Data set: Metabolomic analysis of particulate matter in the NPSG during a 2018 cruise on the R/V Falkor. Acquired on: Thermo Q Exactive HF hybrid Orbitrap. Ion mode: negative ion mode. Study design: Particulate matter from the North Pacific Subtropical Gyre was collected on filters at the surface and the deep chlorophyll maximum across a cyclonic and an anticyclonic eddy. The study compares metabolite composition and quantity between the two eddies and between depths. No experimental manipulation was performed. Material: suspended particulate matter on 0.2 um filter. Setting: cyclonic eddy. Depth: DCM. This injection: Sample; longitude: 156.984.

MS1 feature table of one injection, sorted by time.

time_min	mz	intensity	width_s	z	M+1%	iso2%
0.58	133.051	5.5e5	5	-	-	-
0.58	111.055	4.9e5	5	-	-	-
0.58	130.040	4.9e5	8	-	-	-
0.58	147.067	4.9e5	5	-	-	-
0.58	138.066	4.8e5	4	-	-	-
0.58	124.051	4.7e5	5	-	-	-
0.58	186.078	4.6e5	7	-	-	-
0.58	122.035	4.5e5	5	-	-	-
0.58	97.040	3.2e5	5	-	-	-
0.58	146.071	2.9e5	9	-	-	-
0.58	173.082	2.8e5	6	-	-	-
0.58	114.019	2.8e5	5	-	-	-
0.58	125.035	2.7e5	5	-	-	-
0.58	99.019	2.2e5	14	-	-	-
0.58	137.035	1.8e5	5	-	-	-
0.58	161.046	1.7e5	8	-	-	-
0.58	84.008	1.4e5	65	-	-	-
0.58	200.173	8.8e4	5	-	-	-
0.60	243.087	1.2e5	15	-	-	-
0.60	307.140	1.1e5	28	-	-	-
0.61	139.975	1.6e5	38	-	-	-
0.61	60.978	1.3e5	20	-	-	-
0.63	60.967	5.6e5	9	-	-	-
0.63	299.150	1.2e5	10	-	-	-
0.63	124.998	1.1e5	15	-	-	-
0.66	227.391	1.8e5	12	-	-	-
0.66	101.035	1.1e5	21	-	-	-
0.66	157.086	8.9e4	6	-	-	-
0.66	127.075	8.0e4	8	-	-	-
0.67	673.767	1.2e5	9	-	-	-
0.67	311.169	1.0e5	7	-	-	-
0.67	264.899	9.9e4	7	-	-	-
0.67	287.114	8.5e4	6	-	-	-
0.69	61.017	3.1e5	7	-	-	-
0.69	229.144	1.6e5	50	-	-	-
0.69	315.146	1.1e5	9	-	-	-
0.69	205.159	9.4e4	9	-	-	-
0.70	283.119	9.6e4	6	-	-	-
0.72	114.935	4.3e5	8	-	-	-
0.72	96.976	2.6e5	48	-	-	-
0.72	632.794	1.8e5	31	-	-	-
0.72	356.885	1.4e5	24	-	-	-
0.72	125.060	1.2e5	9	-	-	-
0.73	60.870	4.9e5	17	-	-	-
0.73	119.034	1.4e5	24	-	-	-
0.73	418.867	1.3e5	8	-	-	-
0.76	114.935	4.1e5	4	-	-	-
0.76	375.203	1.5e5	40	-	-	-
0.76	286.923	1.1e5	12	-	-	-
0.78	168.004	9.2e4	8	-	-	-
0.79	108.056	1.2e5	6	-	-	-
0.79	206.911	1.0e5	6	-	-	-
0.81	199.097	1.1e5	6	-	-	-
0.81	189.113	1.1e5	27	-	-	-
0.82	61.010	2.0e5	17	-	-	-
0.82	117.055	1.3e5	8	-	-	-
0.82	453.851	1.2e5	7	-	-	-
0.82	180.926	1.1e5	14	-	-	-
0.82	245.140	1.0e5	15	-	-	-
0.82	222.915	9.7e4	10	-	-	-
0.82	303.145	9.4e4	5	-	-	-
0.84	89.023	1.1e5	35	-	-	-
0.84	111.044	9.5e4	9	-	-	-
0.87	278.133	1.6e5	24	-	-	-
0.87	158.934	1.4e5	4	-	-	-
0.87	311.168	1.0e5	7	-	-	-
0.88	199.134	1.0e5	13	-	-	-
0.90	61.017	6.4e5	6	-	-	-
0.90	336.328	1.5e5	37	-	-	-
0.91	60.870	5.4e5	10	-	-	-
0.93	114.935	4.3e5	5	-	-	-
0.94	227.383	2.1e5	33	-	-	-
0.94	61.010	1.8e5	9	-	-	-
0.94	61.009	1.6e5	17	-	-	-
0.96	138.066	2.2e5	18	-	-	-
0.96	100.039	1.9e5	18	-	-	-
0.96	103.039	1.1e5	9	-	-	-
0.96	389.871	1.1e5	14	-	-	-
0.96	373.187	9.7e4	12	-	-	-
0.97	68.013	4.1e5	17	-	-	-
0.97	65.997	3.4e5	27	-	-	-
0.97	61.027	2.6e5	34	-	-	-
0.97	101.023	1.7e5	55	-	-	-
0.97	119.034	1.4e5	16	-	-	-
0.97	283.907	1.2e5	10	-	-	-
0.97	167.960	1.1e5	31	-	-	-
0.99	60.974	1.6e5	7	-	-	-
1.00	92.024	6.7e5	8	-	-	-
1.00	65.013	6.2e5	6	-	-	-
1.00	81.045	4.2e5	6	-	-	-
1.00	136.051	4.0e5	9	-	-	-
1.00	163.062	3.3e5	24	-	-	-
1.00	110.035	3.3e5	11	-	-	-
1.00	133.051	3.3e5	17	-	-	-
1.00	118.040	3.3e5	14	-	-	-
1.00	66.009	3.2e5	12	-	-	-
1.00	95.024	3.0e5	17	-	-	-
1.00	186.078	2.7e5	12	-	-	-
1.00	108.056	2.0e5	13	-	-	-
1.00	96.056	1.9e5	20	-	-	-
1.00	111.019	1.4e5	12	-	-	-
1.00	97.040	1.4e5	16	-	-	-
1.00	90.009	1.3e5	9	-	-	-
1.00	191.093	1.0e5	14	-	-	-
1.00	260.123	8.4e4	11	-	-	-
1.02	99.019	1.7e5	11	-	-	-
1.02	198.078	1.3e5	15	-	-	-
1.04	215.165	1.2e5	13	-	-	-
1.05	60.870	5.3e5	11	-	-	-
1.05	121.051	3.4e5	11	-	-	-
1.05	157.051	3.1e5	10	-	-	-
1.05	144.056	1.9e5	24	-	-	-
1.05	213.089	1.3e5	9	-	-	-
1.05	121.040	1.2e5	13	-	-	-
1.05	303.145	1.0e5	11	-	-	-
1.05	146.035	9.9e4	8	-	-	-
1.07	162.067	2.3e5	13	-	-	-
1.07	165.077	1.3e5	12	-	-	-
1.07	110.043	9.6e4	9	-	-	-
1.08	246.930	3.6e5	54	-	-	-
1.08	312.903	1.7e5	91	-	-	-
1.08	418.866	1.2e5	21	-	-	-
1.08	261.135	1.0e5	6	-	-	-
1.08	205.108	9.4e4	5	-	-	-
1.10	114.935	4.2e5	15	-	-	-
1.11	120.056	5.3e5	7	-	-	-
1.11	105.045	4.7e5	12	-	-	-
1.11	131.035	4.1e5	12	-	-	-
1.11	111.055	3.2e5	22	-	-	-
1.11	122.035	2.7e5	14	-	-	-
1.11	124.051	2.6e5	14	-	-	-
1.11	146.072	2.0e5	17	-	-	-
1.11	187.061	1.8e5	24	-	-	-
1.11	93.008	1.7e5	16	-	-	-
1.11	685.776	1.6e5	21	-	-	-
1.11	157.015	1.2e5	17	-	-	-
1.11	119.060	1.1e5	8	-	-	-
1.11	222.915	1.1e5	7	-	-	-
1.11	190.943	1.1e5	7	-	-	-
1.11	285.135	1.0e5	8	-	-	-
1.11	137.035	1.0e5	12	-	-	-
1.13	154.947	1.2e5	7	-	-	-
1.13	200.173	1.1e5	10	-	-	-
1.13	89.023	1.1e5	5	-	-	-
1.15	61.036	2.2e5	20	-	-	-
1.15	60.974	1.7e5	20	-	-	-
1.15	345.156	1.1e5	5	-	-	-
1.16	129.055	4.3e5	83	-	-	-
1.16	83.049	1.2e5	42	-	-	-
1.16	311.169	1.0e5	12	-	-	-
1.18	522.807	1.1e5	6	-	-	-
1.18	359.172	1.0e5	10	-	-	-
1.19	405.213	1.4e5	8	-	-	-
1.19	111.044	1.0e5	27	-	-	-
1.21	117.091	1.6e5	24	-	-	-
1.21	117.055	1.4e5	31	-	-	-
1.21	78.966	8.4e4	4	-	-	-
1.22	227.377	2.1e5	20	-	-	-
1.24	299.150	1.2e5	28	-	-	-
1.24	247.119	1.1e5	16	-	-	-
1.24	165.019	7.3e4	11	-	-	-
1.25	119.034	1.6e5	12	-	-	-
1.25	124.998	1.2e5	20	-	-	-
1.25	257.140	1.2e5	67	-	-	-
1.27	60.870	5.2e5	7	-	-	-
1.27	559.815	1.5e5	11	-	-	-
1.27	95.985	1.2e5	40	-	-	-
1.27	301.130	1.2e5	11	-	-	-
1.27	89.023	8.9e4	6	-	-	-
1.28	75.008	1.8e5	40	-	-	-
1.28	61.008	1.7e5	38	-	-	-
1.28	138.066	1.2e5	8	-	-	-
1.28	243.087	1.1e5	7	-	-	-
1.28	144.056	1.0e5	21	-	-	-
1.28	373.188	8.3e4	5	-	-	-
1.30	144.975	5.4e5	49	-	-	-
1.30	355.873	1.6e5	11	-	-	-
1.30	227.092	1.2e5	17	-	-	-
1.30	285.135	1.1e5	9	-	-	-
1.30	185.118	7.0e4	7	-	-	-
1.32	156.942	1.3e5	48	-	-	-
1.32	200.173	9.5e4	7	-	-	-
1.33	114.935	4.7e5	12	-	-	-
1.33	78.918	1.5e5	44	-	-	-
1.33	225.113	1.1e5	10	-	-	-
1.33	199.134	1.1e5	8	-	-	-
1.33	263.114	9.9e4	9	-	-	-
1.33	278.133	7.1e4	6	-	-	-
1.35	158.008	8.6e4	13	-	-	-
1.36	101.034	1.7e5	31	-	-	-
1.36	85.998	1.2e5	28	-	-	-
1.36	123.044	1.1e5	9	-	-	-
1.36	157.015	1.0e5	6	-	-	-
1.38	117.928	1.1e5	6	-	-	-
1.39	166.050	9.6e4	11	-	-	-
1.39	133.040	9.2e4	8	-	-	-
1.41	217.072	1.3e5	9	-	-	-
1.41	329.161	1.2e5	38	-	-	-
1.42	61.017	6.9e5	5	-	-	-
1.42	61.027	2.5e5	27	-	-	-
1.42	311.169	1.3e5	8	-	-	-
1.42	305.125	1.3e5	37	-	-	-
1.42	301.166	1.2e5	16	-	-	-
1.44	60.870	4.0e5	12	-	-	-
1.44	122.035	1.7e5	12	-	-	-
1.44	149.046	1.1e5	18	-	-	-
1.45	128.034	1.1e5	43	-	-	-
1.45	122.060	1.0e5	7	-	-	-
1.47	110.035	1.3e5	28	-	-	-
1.47	124.998	9.9e4	8	-	-	-
1.47	277.166	9.7e4	5	-	-	-
1.48	295.907	1.2e5	8	-	-	-
1.48	80.916	1.2e5	6	-	-	-
1.48	356.885	9.6e4	8	-	-	-
1.50	96.008	1.3e5	5	-	-	-
1.51	105.959	3.7e5	22	-	-	-
1.51	408.855	1.4e5	14	-	-	-
1.53	163.062	2.5e5	11	-	-	-
1.53	375.203	2.0e5	127	-	-	-
1.53	198.078	1.2e5	12	-	-	-
1.53	96.056	1.1e5	15	-	-	-
1.54	82.040	4.0e5	5	-	-	-
1.54	82.029	3.8e5	5	-	-	-
1.54	92.024	3.7e5	5	-	-	-
1.54	130.040	2.8e5	10	-	-	-
1.54	114.019	1.6e5	35	-	-	-
1.54	124.051	1.6e5	13	-	-	-
1.54	60.974	1.4e5	36	-	-	-
1.54	99.019	1.4e5	9	-	-	-
1.54	95.024	1.2e5	11	-	-	-
1.54	285.135	1.0e5	6	-	-	-
1.56	114.935	4.5e5	5	-	-	-
1.56	293.176	2.4e5	33	-	-	-
1.56	60.975	1.8e5	10	-	-	-
1.58	144.964	2.7e5	6	-	-	-
1.58	61.036	2.0e5	15	-	-	-
1.58	227.373	1.8e5	18	-	-	-
1.58	61.009	1.6e5	13	-	-	-
1.58	189.942	8.8e4	6	-	-	-
1.59	162.067	1.6e5	28	-	-	-
1.59	229.144	1.5e5	10	-	-	-
1.61	182.931	1.4e5	20	-	-	-
1.61	718.762	9.6e4	11	-	-	-
1.61	239.140	8.8e4	7	-	-	-
1.62	60.967	6.5e5	6	-	-	-
1.62	64.000	1.2e5	11	-	-	-
1.62	167.071	8.9e4	13	-	-	-
1.62	95.985	8.0e4	15	-	-	-
1.64	61.027	3.4e5	10	-	-	-
1.64	299.150	1.3e5	7	-	-	-
1.64	165.019	8.9e4	9	-	-	-
1.65	171.138	5.2e5	13	-	-	-
1.67	209.095	2.2e5	6	-	-	-
1.67	229.935	1.4e5	17	-	-	-
1.68	114.935	4.8e5	8	-	-	-
1.68	199.134	1.4e5	23	-	-	-
1.68	154.947	1.2e5	8	-	-	-
1.68	119.034	9.8e4	24	-	-	-
1.70	336.328	1.7e5	35	-	-	-
1.70	123.901	1.6e5	124	-	-	-
1.70	205.108	1.3e5	8	-	-	-
1.70	210.059	1.1e5	7	-	-	-
1.72	200.173	1.3e5	25	-	-	-
1.75	143.107	5.2e5	11	-	-	-
1.75	227.374	1.3e5	5	-	-	-
1.75	153.091	1.1e5	10	-	-	-
1.75	213.113	9.4e4	9	-	-	-
1.76	60.870	5.1e5	20	-	-	-
1.76	215.165	1.3e5	29	-	-	-
1.76	125.035	1.0e5	7	-	-	-
1.76	278.133	8.4e4	7	-	-	-
1.81	169.086	1.3e5	23	-	-	-
1.81	111.044	1.1e5	13	-	-	-
1.82	242.176	2.2e5	6	-	-	-
1.82	227.368	2.0e5	32	-	-	-
1.82	227.129	1.9e5	33	-	-	-
1.82	80.916	1.6e5	22	-	-	-
1.82	301.166	1.3e5	24	-	-	-
1.82	63.999	1.3e5	5	-	-	-
1.82	139.975	1.1e5	21	-	-	-
1.82	74.024	1.1e5	10	-	-	-
1.82	293.161	8.2e4	6	-	-	-
1.84	61.027	2.6e5	34	-	-	-
1.84	60.974	1.8e5	28	-	-	-
1.84	117.091	1.2e5	13	-	-	-
1.84	83.049	1.1e5	14	-	-	-
1.86	129.091	3.3e5	14	-	-	-
1.86	133.051	2.7e5	12	-	-	-
1.86	215.074	1.4e5	30	-	-	-
1.86	213.073	1.4e5	13	-	-	-
1.86	61.010	1.3e5	7	-	-	-
1.87	138.941	1.3e5	11	-	-	-
1.87	290.133	1.2e5	20	-	-	-
1.87	243.087	1.1e5	31	-	-	-
1.89	68.013	6.8e5	6	-	-	-
1.89	65.997	6.0e5	4	-	-	-
1.89	134.035	5.8e5	5	-	-	-
1.89	105.045	5.7e5	5	-	-	-
1.89	120.056	5.1e5	7	-	-	-
1.89	123.055	4.9e5	9	-	-	-
1.89	131.035	4.9e5	5	-	-	-
1.89	171.067	4.8e5	6	-	-	-
1.89	82.029	4.8e5	13	-	-	-
1.89	157.051	4.6e5	5	-	-	-
1.89	130.040	4.6e5	7	-	-	-
1.89	81.045	4.5e5	6	-	-	-
1.89	150.066	4.4e5	5	-	-	-
1.89	148.051	4.3e5	9	-	-	-
1.89	95.024	4.3e5	6	-	-	-
1.89	121.051	4.2e5	6	-	-	-
1.89	136.051	4.1e5	11	-	-	-
1.89	163.062	3.8e5	5	-	-	-
1.89	118.040	3.7e5	5	-	-	-
1.89	122.035	3.7e5	5	-	-	-
1.89	107.024	3.3e5	9	-	-	-
1.89	186.078	3.2e5	4	-	-	-
1.89	110.035	2.7e5	7	-	-	-
1.89	147.067	2.5e5	9	-	-	-
1.89	138.066	2.1e5	17	-	-	-
1.89	93.008	2.0e5	8	-	-	-
1.89	149.994	2.0e5	19	-	-	-
1.89	100.039	1.9e5	6	-	-	-
1.89	111.019	1.8e5	12	-	-	-
1.89	146.071	1.8e5	6	-	-	-
1.89	99.019	1.8e5	16	-	-	-
1.89	84.008	1.4e5	44	-	-	-
1.89	315.145	1.4e5	21	-	-	-
1.89	96.008	1.2e5	12	-	-	-
1.89	182.931	1.0e5	12	-	-	-
1.89	85.998	8.0e4	6	-	-	-
1.90	227.371	1.5e5	10	-	-	-
1.90	61.005	1.3e5	7	-	-	-
1.90	60.978	1.2e5	12	-	-	-
1.92	114.935	4.6e5	38	-	-	-
1.92	287.114	1.4e5	51	-	-	-
1.92	283.119	8.9e4	11	-	-	-
1.93	305.124	1.6e5	34	-	-	-
1.93	207.012	1.6e5	7	-	-	-
1.93	311.169	1.3e5	22	-	-	-
1.95	165.018	1.4e5	14	-	-	-
1.95	189.113	1.3e5	17	-	-	-
1.96	124.998	1.2e5	18	-	-	-
1.96	154.087	1.0e5	9	-	-	-
1.98	171.102	3.6e5	20	-	-	-
1.98	331.140	1.2e5	23	-	-	-
1.98	312.914	1.1e5	6	-	-	-
1.98	139.075	9.6e4	10	-	-	-
1.98	824.725	8.9e4	8	-	-	-
2.00	61.001	6.3e5	6	-	-	-
2.00	215.092	4.9e5	46	-	-	-
2.00	137.060	9.9e4	7	-	-	-
2.00	197.082	8.5e4	7	-	-	-
2.01	117.055	1.4e5	68	-	-	-
2.01	145.086	1.3e5	21	-	-	-
2.01	153.091	1.1e5	14	-	-	-
2.01	313.166	8.2e4	7	-	-	-
2.03	87.008	5.4e5	78	-	-	-
2.03	185.081	4.2e5	14	-	-	-
2.03	303.145	2.1e5	14	-	-	-
2.03	229.144	1.8e5	100	-	-	-
2.03	315.146	1.6e5	21	-	-	-
2.04	289.130	6.3e5	39	-	-	-
2.04	335.172	3.4e5	4	-	-	-
2.04	219.124	3.1e5	5	-	-	-
2.04	291.145	2.9e5	14	-	-	-
2.04	199.097	1.7e5	53	-	-	-
2.04	227.092	1.7e5	40	-	-	-
2.04	173.118	1.6e5	6	-	-	-
2.04	114.019	1.5e5	18	-	-	-
2.04	60.979	1.4e5	13	-	-	-
2.04	183.102	1.4e5	18	-	-	-
2.04	96.056	1.4e5	8	-	-	-
2.04	178.933	1.1e5	6	-	-	-
2.04	319.140	1.0e5	10	-	-	-
2.04	245.140	1.0e5	8	-	-	-
2.06	74.993	5.6e5	36	-	-	-
2.06	201.077	4.1e5	7	-	-	-
2.06	245.103	3.6e5	8	-	-	-
2.06	60.957	3.0e5	21	-	-	-
2.06	247.119	2.2e5	15	-	-	-
2.06	157.086	1.9e5	9	-	-	-
2.06	243.087	1.7e5	9	-	-	-
2.06	101.023	1.6e5	146	-	-	-
2.06	261.135	1.4e5	6	-	-	-
2.06	231.124	1.0e5	10	-	-	-
2.06	313.129	1.0e5	7	-	-	-
2.07	203.092	4.9e5	24	-	-	-
2.07	65.997	3.9e5	31	-	-	-
2.07	61.017	3.3e5	13	-	-	-
2.07	116.958	1.3e5	48	-	-	-
2.07	169.086	1.2e5	11	-	-	-
2.07	131.070	1.2e5	6	-	-	-
2.07	261.098	1.1e5	10	-	-	-
2.09	60.869	3.9e5	10	-	-	-
2.09	143.070	3.6e5	21	-	-	-
2.09	136.076	1.9e5	123	-	-	-
2.10	65.013	5.9e5	6	-	-	-
2.10	92.024	4.5e5	8	-	-	-
2.10	82.040	4.3e5	11	-	-	-
2.10	171.067	3.6e5	5	-	-	-
